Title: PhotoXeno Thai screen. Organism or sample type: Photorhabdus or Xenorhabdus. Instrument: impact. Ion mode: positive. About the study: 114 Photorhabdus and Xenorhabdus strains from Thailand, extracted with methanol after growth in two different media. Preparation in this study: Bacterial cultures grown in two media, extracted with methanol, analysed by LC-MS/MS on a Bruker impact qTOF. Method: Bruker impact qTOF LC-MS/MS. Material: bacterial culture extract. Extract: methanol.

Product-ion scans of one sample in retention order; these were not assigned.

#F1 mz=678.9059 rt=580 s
{"peak_mz": [129.102,186.148,196.134,214.144,253.154,267.170,271.165,342.239,370.234,371.237,483.317,484.319,494.296,543.831,572.342,572.842,669.903,678.907],
 "abundance": [0.150,0.167,0.091,0.249,0.246,0.086,0.124,0.226,0.623,0.106,0.272,0.091,0.116,0.088,0.259,0.185,0.121,1.000]}

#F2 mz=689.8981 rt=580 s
{"peak_mz": [253.155,326.243,342.237,370.235,455.323,664.875,668.884,678.904,679.413,686.893,686.981,687.393,687.895,689.901],
 "abundance": [0.015,0.019,0.031,0.019,0.018,0.015,0.014,0.021,0.025,0.670,0.021,0.562,0.275,1.000]}

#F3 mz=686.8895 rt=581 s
{"peak_mz": [205.099,214.143,220.087,253.154,326.243,340.260,342.238,370.234,455.320,635.871,636.373,665.382,668.391,678.389,678.912,679.413,679.913,686.893],
 "abundance": [0.016,0.018,0.019,0.026,0.050,0.031,0.036,0.022,0.017,0.019,0.017,0.022,0.017,0.018,0.026,0.021,0.022,1.000]}

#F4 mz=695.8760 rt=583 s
{"peak_mz": [132.102,187.107,196.135,213.158,235.182,326.245,352.246,364.244,370.234,413.271,437.198,439.328,560.378,561.380,691.404,691.903,693.892,695.880],
 "abundance": [0.093,0.165,0.121,0.089,0.088,0.145,0.127,0.165,0.137,0.102,0.089,0.178,0.212,0.136,0.180,0.096,0.265,1.000]}

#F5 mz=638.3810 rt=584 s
{"peak_mz": [95.085,143.118,205.100,213.121,214.145,220.089,235.109,263.108,267.170,280.120,281.117,285.180,353.249,400.245,465.977,583.880,607.350,638.372],
 "abundance": [0.188,0.266,0.421,0.161,0.181,0.316,0.145,0.178,0.253,0.148,0.197,0.171,0.283,0.148,0.151,0.148,0.263,1.000]}

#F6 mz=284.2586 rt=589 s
{"peak_mz": [105.033,115.052,142.041,155.059,178.078,190.077,191.086,192.093,193.097,202.077,203.085,204.091,205.101,206.103,219.081,220.088,221.092,235.112],
 "abundance": [0.047,0.095,0.043,0.036,0.040,0.059,0.668,0.979,0.216,0.246,0.336,0.121,0.136,0.039,0.088,1.000,0.214,0.085]}

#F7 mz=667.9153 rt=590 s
{"peak_mz": [129.101,186.149,196.133,214.144,253.155,270.181,271.165,329.182,342.239,343.242,370.234,371.237,483.317,484.320,561.351,561.852,658.913,667.920],
 "abundance": [0.263,0.125,0.080,0.246,0.288,0.083,0.141,0.100,0.363,0.070,1.000,0.186,0.565,0.159,0.232,0.156,0.083,0.135]}

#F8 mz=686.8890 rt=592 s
{"peak_mz": [186.148,214.144,253.153,271.167,326.245,340.260,342.261,370.232,384.253,483.316,579.350,579.851,655.870,664.891,665.390,676.910,678.908,686.894],
 "abundance": [0.045,0.080,0.049,0.028,0.056,0.044,0.068,0.123,0.029,0.054,0.070,0.047,0.028,0.030,0.028,0.040,0.030,1.000]}

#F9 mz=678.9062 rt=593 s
{"peak_mz": [129.102,186.149,196.133,214.143,253.153,267.170,271.166,342.240,343.240,370.233,371.235,384.248,483.316,484.321,568.357,568.862,572.342,678.909],
 "abundance": [0.378,0.209,0.144,0.324,0.383,0.206,0.153,0.423,0.124,1.000,0.237,0.214,0.585,0.165,0.211,0.166,0.215,0.444]}

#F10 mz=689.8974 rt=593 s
{"peak_mz": [129.102,175.032,214.145,253.155,326.244,340.258,342.237,370.234,437.193,483.319,579.350,579.853,685.916,686.417,686.891,687.394,687.898,689.901],
 "abundance": [0.049,0.047,0.070,0.064,0.089,0.068,0.074,0.115,0.071,0.068,0.076,0.047,0.158,0.151,1.000,0.715,0.340,0.761]}

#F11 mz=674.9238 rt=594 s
{"peak_mz": [129.102,186.149,196.133,214.144,253.154,267.171,285.181,326.243,342.238,356.253,370.233,371.236,384.249,439.328,483.317,484.320,568.358,568.861],
 "abundance": [0.226,0.139,0.129,0.224,0.367,0.247,0.181,0.296,0.283,0.128,1.000,0.188,0.325,0.123,0.625,0.115,0.219,0.145]}

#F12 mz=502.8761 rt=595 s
{"peak_mz": [114.090,142.086,175.036,185.162,196.134,198.219,213.160,227.175,240.234,255.170,303.099,326.246,326.299,340.171,340.263,341.215,453.338,502.869],
 "abundance": [0.262,0.764,0.207,0.149,0.156,0.138,0.222,0.211,0.156,0.167,0.196,1.000,0.175,0.193,0.644,0.164,0.138,0.229]}

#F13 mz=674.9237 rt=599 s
{"peak_mz": [143.117,186.148,196.133,214.144,267.170,268.173,285.181,326.243,329.183,356.255,357.257,370.234,384.249,385.252,483.318,497.334,568.360,568.862],
 "abundance": [0.214,0.143,0.252,0.252,0.995,0.150,0.547,0.200,0.119,0.335,0.097,0.203,1.000,0.197,0.221,0.344,0.244,0.163]}

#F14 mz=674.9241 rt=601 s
{"peak_mz": [143.117,186.149,196.133,214.144,267.170,268.173,285.181,326.244,356.254,370.234,384.249,385.252,497.333,498.337,568.358,568.860,666.422,674.926],
 "abundance": [0.199,0.122,0.167,0.273,0.907,0.123,0.589,0.128,0.292,0.204,1.000,0.211,0.403,0.134,0.271,0.181,0.109,0.164]}

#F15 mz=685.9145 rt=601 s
{"peak_mz": [143.117,186.149,214.143,267.171,285.182,326.244,338.243,356.254,370.234,384.250,385.252,451.330,494.800,497.333,543.828,579.352,579.853,685.916],
 "abundance": [0.175,0.180,0.202,0.734,0.258,0.149,0.169,0.293,0.181,0.566,0.221,0.125,0.126,0.163,0.128,0.276,0.254,1.000]}

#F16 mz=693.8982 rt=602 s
{"peak_mz": [186.151,196.136,253.156,267.170,326.242,384.250,413.265,551.505,587.334,643.381,665.402,671.884,684.891,689.898,690.401,690.904,691.409,693.899],
 "abundance": [0.022,0.022,0.020,0.055,0.036,0.020,0.026,0.049,0.025,0.020,0.021,0.021,0.031,0.195,0.140,0.060,0.024,1.000]}

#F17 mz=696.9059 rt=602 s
{"peak_mz": [186.148,285.175,384.250,551.504,587.336,671.890,675.398,685.918,687.414,693.900,694.401,694.903,695.398,696.908],
 "abundance": [0.035,0.028,0.026,0.020,0.029,0.033,0.019,0.022,0.023,0.965,0.822,0.332,0.126,1.000]}

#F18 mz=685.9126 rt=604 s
{"peak_mz": [186.149,196.134,214.145,267.171,268.173,285.182,338.242,340.260,356.254,370.232,384.249,385.254,497.334,543.835,552.409,579.350,579.850,685.915],
 "abundance": [0.141,0.195,0.201,0.675,0.137,0.369,0.184,0.190,0.223,0.143,0.819,0.155,0.298,0.162,0.349,0.386,0.225,1.000]}

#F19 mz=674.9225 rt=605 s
{"peak_mz": [122.080,143.117,196.133,214.144,267.170,285.181,326.243,329.181,356.255,370.234,384.250,385.251,483.316,497.332,498.335,568.358,568.859,674.927],
 "abundance": [0.135,0.146,0.189,0.194,0.781,0.438,0.137,0.131,0.287,0.308,1.000,0.198,0.132,0.434,0.121,0.319,0.165,0.131]}

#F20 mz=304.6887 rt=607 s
{"peak_mz": [226.161,231.152,244.161,245.143,265.183,266.168,274.190,274.693,275.128,278.691,287.694,288.195,288.689,295.682,296.700,297.202,297.702,304.689],
 "abundance": [0.117,0.164,0.195,0.201,0.286,0.167,0.212,0.148,0.130,0.474,0.511,0.407,0.119,0.426,1.000,0.489,0.174,0.842]}

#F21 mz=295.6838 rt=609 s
{"peak_mz": [109.096,115.963,117.959,119.955,121.104,160.978,183.155,189.110,191.084,191.924,192.097,193.098,203.085,219.084,220.089,221.091,253.131,280.298],
 "abundance": [0.276,0.731,0.524,0.276,0.393,0.262,0.283,0.248,0.248,0.365,0.303,0.379,0.228,0.331,1.000,0.352,0.283,0.269]}

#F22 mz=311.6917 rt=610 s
{"peak_mz": [115.038,133.100,156.058,175.111,178.100,221.117,239.146,240.126,248.145,253.132,253.168,265.185,275.183,278.692,287.697,288.695,295.684,304.690],
 "abundance": [0.166,0.168,0.184,0.213,0.161,0.145,0.145,0.208,0.287,0.187,0.145,0.189,0.140,0.142,0.161,0.147,0.979,1.000]}

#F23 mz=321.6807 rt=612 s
{"peak_mz": [132.101,135.115,239.141,273.172,282.176,283.159,291.181,295.682,304.688,305.187,305.687,312.677,313.178,313.691,314.190,314.693,319.309,321.682],
 "abundance": [0.984,0.199,0.214,0.308,0.384,0.312,0.217,0.502,1.000,0.304,0.219,0.337,0.179,0.918,0.250,0.225,0.710,0.797]}

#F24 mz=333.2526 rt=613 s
{"peak_mz": [119.084,187.081,196.087,205.092,247.129,256.135,270.123,275.131,284.139,303.671,304.172,312.675,313.176,321.680,322.183,330.687,331.188,331.688],
 "abundance": [0.125,0.130,0.156,0.283,0.159,0.182,0.093,0.105,0.138,0.203,0.087,0.551,0.229,1.000,0.413,0.712,0.236,0.082]}

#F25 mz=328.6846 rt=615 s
{"peak_mz": [95.084,97.062,97.100,107.085,121.100,132.101,133.104,177.167,195.175,205.092,249.145,282.176,295.677,312.678,314.193,321.680,322.183,326.268],
 "abundance": [0.157,0.089,0.126,0.106,0.217,1.000,0.060,0.081,0.052,0.045,0.044,0.048,0.049,0.169,0.044,0.282,0.070,0.057]}

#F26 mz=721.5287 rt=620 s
{"peak_mz": [265.177,306.239,366.261,367.264,378.261,379.265,380.267,441.297,442.298],
 "abundance": [0.041,0.034,0.875,0.133,1.000,0.229,0.048,0.057,0.027]}

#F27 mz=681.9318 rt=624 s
{"peak_mz": [143.082,143.117,186.150,196.132,201.123,214.142,267.170,268.173,285.181,286.185,340.263,343.201,356.257,357.259,384.248,385.252,494.296,497.333],
 "abundance": [0.108,0.243,0.085,0.392,0.103,0.156,1.000,0.155,0.448,0.077,0.165,0.073,0.197,0.087,0.480,0.073,0.094,0.106]}

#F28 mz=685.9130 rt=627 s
{"peak_mz": [143.118,186.149,196.132,214.145,267.171,268.174,285.180,318.241,326.245,356.255,384.250,385.254,497.334,498.339,543.829,579.353,579.852,685.915],
 "abundance": [0.151,0.149,0.207,0.204,0.818,0.166,0.542,0.408,0.145,0.308,1.000,0.136,0.337,0.127,0.186,0.256,0.164,0.633]}

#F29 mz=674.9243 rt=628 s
{"peak_mz": [143.117,186.149,196.134,214.144,267.171,268.173,285.181,286.184,329.182,356.254,357.258,384.249,385.252,497.334,498.338,568.357,568.862,674.926],
 "abundance": [0.158,0.093,0.155,0.146,0.804,0.141,0.514,0.094,0.095,0.279,0.066,1.000,0.203,0.402,0.131,0.178,0.100,0.086]}

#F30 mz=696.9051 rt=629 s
{"peak_mz": [267.170,285.181,356.277,384.250,671.883,674.890,675.402,685.917,692.922,693.426,693.899,694.023,694.401,694.904,695.399,696.908],
 "abundance": [0.022,0.018,0.018,0.027,0.012,0.012,0.015,0.016,0.021,0.014,0.602,0.013,0.551,0.167,0.053,1.000]}
